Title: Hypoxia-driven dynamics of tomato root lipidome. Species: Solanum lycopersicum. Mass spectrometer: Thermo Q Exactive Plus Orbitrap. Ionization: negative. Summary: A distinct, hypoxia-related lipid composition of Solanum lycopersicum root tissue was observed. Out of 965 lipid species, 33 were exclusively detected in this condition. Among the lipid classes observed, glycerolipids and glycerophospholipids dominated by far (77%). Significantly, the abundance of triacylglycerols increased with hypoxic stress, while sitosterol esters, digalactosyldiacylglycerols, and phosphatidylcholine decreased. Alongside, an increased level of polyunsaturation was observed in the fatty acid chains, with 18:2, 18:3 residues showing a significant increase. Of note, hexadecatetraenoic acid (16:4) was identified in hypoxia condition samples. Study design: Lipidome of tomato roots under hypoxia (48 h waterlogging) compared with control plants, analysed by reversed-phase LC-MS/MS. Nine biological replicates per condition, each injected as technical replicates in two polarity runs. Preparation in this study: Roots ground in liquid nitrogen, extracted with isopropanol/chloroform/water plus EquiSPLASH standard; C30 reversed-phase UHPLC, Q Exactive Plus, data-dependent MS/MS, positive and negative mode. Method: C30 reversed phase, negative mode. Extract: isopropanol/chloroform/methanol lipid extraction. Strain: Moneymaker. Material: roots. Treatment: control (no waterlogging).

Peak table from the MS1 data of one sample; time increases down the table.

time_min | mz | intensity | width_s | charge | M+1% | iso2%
9.79 | 113.0228 | 1.6e5 | 7 | - | - | -
9.79 | 817.4869 | 9.9e4 | 7 | 1 | 48 | -
9.81 | 113.9248 | 5.4e5 | 9 | - | - | -
9.81 | 145.0494 | 1.9e5 | 603 | 1 | 9 | -
9.81 | 158.9676 | 9.2e4 | 9 | - | - | -
9.82 | 112.9456 | 1.4e5 | 6 | - | - | -
9.82 | 158.9897 | 9.8e4 | 17 | - | - | -
9.82 | 115.9151 | 8.9e4 | 12 | - | - | -
9.82 | 158.9091 | 8.3e4 | 14 | - | - | -
9.82 | 115.8792 | 8.0e4 | 7 | - | - | -
9.82 | 144.9164 | 7.5e4 | 23 | - | - | -
9.83 | 158.9690 | 7.7e4 | 9 | - | - | -
9.85 | 810.5293 | 1.4e5 | 10 | 1 | 46 | 15
9.85 | 158.9811 | 8.4e4 | 30 | - | - | -
9.86 | 113.0227 | 1.6e5 | 3 | - | - | -
9.86 | 159.0395 | 7.8e4 | 14 | - | - | -
9.88 | 112.9800 | 1.6e5 | 12 | - | - | -
9.88 | 789.5159 | 1.5e5 | 6 | 1 | 43 | 17
9.90 | 130.9277 | 2.2e5 | 6 | - | - | -
9.90 | 113.0235 | 1.6e5 | 8 | - | - | -
9.90 | 115.9603 | 9.4e4 | 8 | - | - | -
9.90 | 144.9795 | 7.0e4 | 8 | - | - | -
9.91 | 112.9883 | 1.5e5 | 155 | - | - | -
9.91 | 116.9232 | 7.1e4 | 9 | - | - | -
9.91 | 843.5031 | 7.0e4 | 5 | - | - | -
9.92 | 117.9177 | 4.4e5 | 13 | - | - | -
9.92 | 100.9245 | 3.3e5 | 14 | - | - | -
9.92 | 784.5137 | 7.0e4 | 7 | 1 | 71 | -
9.94 | 772.5136 | 3.1e5 | 7 | 1 | 46 | 16
9.94 | 112.9452 | 1.4e5 | 18 | - | - | -
9.95 | 228.9054 | 6.6e4 | 28 | - | - | -
9.96 | 112.9875 | 1.1e5 | 21 | - | - | -
9.96 | 335.9123 | 6.4e4 | 24 | - | - | -
9.97 | 117.9177 | 4.1e5 | 5 | - | - | -
9.97 | 417.8757 | 1.7e5 | 26 | 1 | 31 | -
9.97 | 113.0228 | 1.5e5 | 4 | - | - | -
9.97 | 112.9805 | 1.5e5 | 13 | - | - | -
9.97 | 115.9152 | 1.1e5 | 10 | - | - | -
9.97 | 115.9593 | 1.0e5 | 13 | - | - | -
9.97 | 144.9164 | 9.9e4 | 23 | - | - | -
9.97 | 198.8637 | 8.9e4 | 24 | - | - | -
9.97 | 342.8549 | 8.1e4 | 28 | - | - | -
9.97 | 144.9778 | 7.5e4 | 15 | - | - | -
9.99 | 805.4871 | 1.0e5 | 8 | 1 | 58 | -
10.00 | 729.4717 | 1.4e5 | 7 | 1 | 38 | -
10.01 | 160.9344 | 1.1e5 | 29 | - | - | -
10.02 | 767.4870 | 4.7e5 | 8 | 1 | 50 | 15
10.02 | 200.8508 | 8.3e4 | 25 | - | - | -
10.03 | 201.8583 | 1.8e5 | 25 | - | - | -
10.06 | 303.8985 | 4.3e5 | 25 | 1 | 27 | 5
10.06 | 199.8503 | 3.2e5 | 26 | - | - | -
10.06 | 764.4872 | 2.6e5 | 7 | 1 | 45 | -
10.06 | 256.9062 | 1.9e5 | 25 | - | - | -
10.06 | 210.9158 | 1.2e5 | 37 | - | - | -
10.06 | 144.9795 | 8.1e4 | 11 | - | - | -
10.06 | 116.9237 | 7.5e4 | 12 | - | - | -
10.06 | 214.9087 | 6.5e4 | 27 | - | - | -
10.06 | 116.9314 | 6.2e4 | 47 | - | - | -
10.08 | 130.9277 | 2.8e5 | 9 | - | - | -
10.08 | 257.9084 | 1.2e5 | 31 | - | - | -
10.08 | 115.9149 | 1.0e5 | 11 | - | - | -
10.08 | 144.8655 | 9.1e4 | 28 | - | - | -
10.08 | 119.9230 | 6.8e4 | 27 | - | - | -
10.10 | 824.5449 | 1.5e5 | 8 | 1 | 47 | 18
10.10 | 744.5270 | 1.3e5 | 18 | 1 | 44 | 16
10.10 | 921.5988 | 1.2e5 | 18 | 1 | 39 | -
10.11 | 134.8937 | 3.3e5 | 7 | - | - | -
10.11 | 213.9101 | 2.0e5 | 39 | - | - | -
10.11 | 145.9256 | 1.8e5 | 45 | - | - | -
10.11 | 696.4612 | 7.9e4 | 8 | 1 | 38 | -
10.13 | 101.9400 | 1.3e5 | 46 | - | - | -
10.13 | 618.4775 | 1.2e5 | 9 | 1 | 41 | -
10.13 | 102.9305 | 1.2e5 | 38 | - | - | -
10.13 | 115.9227 | 9.7e4 | 34 | - | - | -
10.13 | 778.5034 | 6.6e4 | 4 | 1 | 46 | -
10.15 | 117.9177 | 4.4e5 | 16 | - | - | -
10.15 | 259.9006 | 4.0e5 | 28 | - | - | -
10.15 | 920.5954 | 2.2e5 | 18 | - | - | -
10.15 | 115.9606 | 9.5e4 | 11 | - | - | -
10.16 | 101.9323 | 4.3e5 | 46 | - | - | -
10.16 | 146.9205 | 3.4e5 | 40 | - | - | -
10.16 | 130.9277 | 2.5e5 | 4 | - | - | -
10.16 | 260.8989 | 1.1e5 | 24 | - | - | -
10.16 | 158.9811 | 8.7e4 | 17 | - | - | -
10.16 | 187.9258 | 6.3e4 | 41 | - | - | -
10.17 | 115.8787 | 9.7e4 | 13 | - | - | -
10.17 | 134.9264 | 6.3e4 | 37 | - | - | -
10.19 | 112.9801 | 1.6e5 | 12 | - | - | -
10.19 | 115.8798 | 8.2e4 | 5 | - | - | -
10.20 | 226.9780 | 5.0e5 | 26 | - | - | -
10.20 | 118.9228 | 4.7e5 | 6 | - | - | -
10.20 | 722.4770 | 2.4e5 | 9 | 1 | 45 | -
10.20 | 752.5237 | 1.5e5 | 6 | - | - | -
10.20 | 112.9806 | 1.4e5 | 16 | - | - | -
10.20 | 274.8958 | 9.9e4 | 23 | - | - | -
10.20 | 158.9691 | 8.2e4 | 12 | - | - | -
10.20 | 341.8573 | 6.8e4 | 30 | - | - | -
10.21 | 729.4715 | 1.3e5 | 9 | 1 | 46 | -
10.21 | 567.3903 | 8.1e4 | 6 | 1 | 55 | -
10.23 | 753.5270 | 8.7e4 | 6 | - | - | -
10.23 | 158.9095 | 7.7e4 | 10 | - | - | -
10.24 | 815.4987 | 4.4e5 | 10 | 1 | 48 | 16
10.24 | 100.9245 | 3.4e5 | 11 | - | - | -
10.24 | 160.9173 | 2.5e5 | 45 | - | - | -
10.24 | 134.9206 | 1.7e5 | 38 | - | - | -
10.24 | 793.5114 | 1.6e5 | 13 | 1 | 43 | -
10.24 | 158.9676 | 9.5e4 | 20 | - | - | -
10.24 | 128.9272 | 7.2e4 | 38 | - | - | -
10.26 | 130.9277 | 2.9e5 | 4 | - | - | -
10.26 | 118.9255 | 2.2e5 | 4 | - | - | -
10.26 | 841.5131 | 1.5e5 | 7 | 1 | 58 | 18
10.26 | 957.5793 | 1.4e5 | 17 | 1 | 65 | -
10.26 | 144.9172 | 9.3e4 | 24 | - | - | -
10.26 | 144.9175 | 7.7e4 | 6 | - | - | -
10.27 | 652.4561 | 2.4e5 | 16 | 1 | 43 | -
10.27 | 158.9896 | 1.1e5 | 11 | - | - | -
10.27 | 115.9152 | 1.0e5 | 12 | - | - | -
10.27 | 118.9314 | 9.4e4 | 43 | - | - | -
10.27 | 115.9158 | 7.9e4 | 5 | - | - | -
10.27 | 160.9900 | 6.9e4 | 19 | - | - | -
10.27 | 564.4034 | 6.4e4 | 10 | 1 | 37 | -
10.29 | 113.9875 | 4.8e5 | 71 | - | - | -
10.29 | 684.4612 | 2.3e5 | 6 | 1 | 38 | 11
10.29 | 717.4715 | 2.3e5 | 11 | 1 | 39 | 15
10.29 | 112.9453 | 1.4e5 | 12 | - | - | -
10.29 | 113.0239 | 9.3e4 | 4 | - | - | -
10.30 | 776.5533 | 1.7e5 | 8 | 1 | 48 | 15
10.30 | 112.9808 | 1.3e5 | 4 | - | - | -
10.32 | 819.5021 | 1.2e5 | 5 | 1 | 57 | -
10.33 | 113.0225 | 1.3e5 | 11 | - | - | -
10.33 | 594.4351 | 6.4e4 | 5 | - | - | -
10.34 | 113.0237 | 8.6e4 | 4 | - | - | -
10.34 | 112.9462 | 7.1e4 | 4 | - | - | -
10.35 | 526.4476 | 7.0e4 | 7 | - | - | -
10.45 | 887.5139 | 4.1e5 | 6 | 1 | 44 | 15
10.45 | 113.0231 | 1.1e5 | 7 | - | - | -
10.45 | 933.5040 | 1.0e5 | 5 | 1 | 79 | 29
10.45 | 112.9802 | 9.1e4 | 13 | - | - | -
10.47 | 841.5130 | 1.4e5 | 6 | 1 | 59 | 17
10.49 | 146.9222 | 1.5e5 | 14 | - | - | -
10.52 | 112.9808 | 7.3e4 | 5 | - | - | -
10.54 | 828.5571 | 6.6e4 | 15 | - | - | -
10.55 | 824.4635 | 7.7e4 | 10 | - | - | -
10.58 | 149.9357 | 3.7e5 | 5 | - | - | -
10.60 | 113.9248 | 2.8e5 | 2 | - | - | -
10.60 | 130.9277 | 9.6e4 | 11 | - | - | -
10.61 | 117.9349 | 4.6e5 | 17 | - | - | -
10.62 | 231.9313 | 1.8e5 | 57 | - | - | -
10.62 | 836.5164 | 7.4e4 | 5 | 1 | 61 | 24
10.63 | 877.2156 | 3.0e5 | 5 | 1 | 74 | 67
10.64 | 983.5948 | 5.1e5 | 7 | 1 | 51 | 19
10.64 | 933.5040 | 4.0e5 | 5 | 1 | 64 | 28
10.64 | 239.0593 | 6.3e4 | 5 | - | - | -
10.65 | 113.0227 | 1.2e5 | 2 | - | - | -
10.65 | 112.9800 | 1.2e5 | 6 | - | - | -
10.66 | 117.9349 | 5.4e5 | 7 | - | - | -
10.66 | 149.9357 | 4.6e5 | 27 | - | - | -
10.66 | 798.5290 | 1.0e5 | 6 | - | - | -
10.66 | 789.5151 | 7.9e4 | 5 | 1 | 52 | -
10.69 | 112.9447 | 1.1e5 | 6 | - | - | -
10.69 | 739.4564 | 8.3e4 | 9 | 1 | 38 | -
10.71 | 113.9248 | 3.9e5 | 7 | - | - | -
10.71 | 113.0231 | 1.4e5 | 8 | - | - | -
10.71 | 226.9780 | 1.4e5 | 6 | - | - | -
10.71 | 112.9801 | 1.3e5 | 14 | - | - | -
10.71 | 199.8502 | 7.2e4 | 6 | - | - | -
10.72 | 212.9102 | 5.3e5 | 20 | - | - | -
10.72 | 131.9143 | 1.5e5 | 13 | - | - | -
10.72 | 112.9874 | 9.0e4 | 10 | - | - | -
10.73 | 112.9458 | 1.1e5 | 3 | - | - | -
10.73 | 117.9237 | 7.3e4 | 16 | - | - | -
10.73 | 158.9897 | 7.1e4 | 20 | - | - | -
10.73 | 303.8984 | 7.1e4 | 8 | 1 | 21 | -
10.73 | 213.9101 | 6.5e4 | 18 | - | - | -
10.74 | 808.5136 | 4.3e5 | 7 | 1 | 52 | 15
10.74 | 112.9808 | 1.2e5 | 9 | - | - | -
10.74 | 782.4983 | 7.6e4 | 12 | 1 | 47 | -
10.75 | 113.9248 | 4.0e5 | 6 | - | - | -
10.75 | 813.5482 | 8.8e4 | 16 | 1 | 34 | -
10.76 | 756.4821 | 2.9e5 | 12 | 1 | 48 | 14
10.77 | 134.8936 | 2.9e5 | 3 | - | - | -
10.80 | 112.9462 | 6.7e4 | 7 | - | - | -
10.82 | 117.9349 | 5.3e5 | 7 | - | - | -
10.82 | 134.8933 | 3.8e5 | 8 | - | - | -
10.82 | 136.8904 | 1.2e5 | 44 | - | - | -
10.82 | 600.4669 | 8.5e4 | 5 | 1 | 43 | 15
10.84 | 819.5014 | 1.6e5 | 7 | 1 | 52 | 14
10.84 | 112.9803 | 1.0e5 | 10 | - | - | -
10.84 | 112.9451 | 9.3e4 | 8 | - | - | -
10.84 | 765.5155 | 7.9e4 | 7 | - | - | -
10.89 | 710.4764 | 9.6e4 | 9 | - | - | -
10.90 | 117.9177 | 2.1e5 | 3 | - | - | -
10.90 | 369.3373 | 2.0e5 | 10 | - | - | -
10.90 | 791.5314 | 1.6e5 | 6 | 1 | 47 | 14
10.91 | 134.8936 | 3.3e5 | 3 | - | - | -
10.91 | 100.9244 | 1.7e5 | 9 | - | - | -
10.91 | 812.5451 | 1.7e5 | 17 | - | - | -
10.93 | 885.4220 | 7.0e4 | 16 | 1 | 68 | 31
10.94 | 836.4171 | 1.2e5 | 7 | 1 | 70 | 22
10.95 | 698.4769 | 3.7e5 | 19 | 1 | 46 | 14
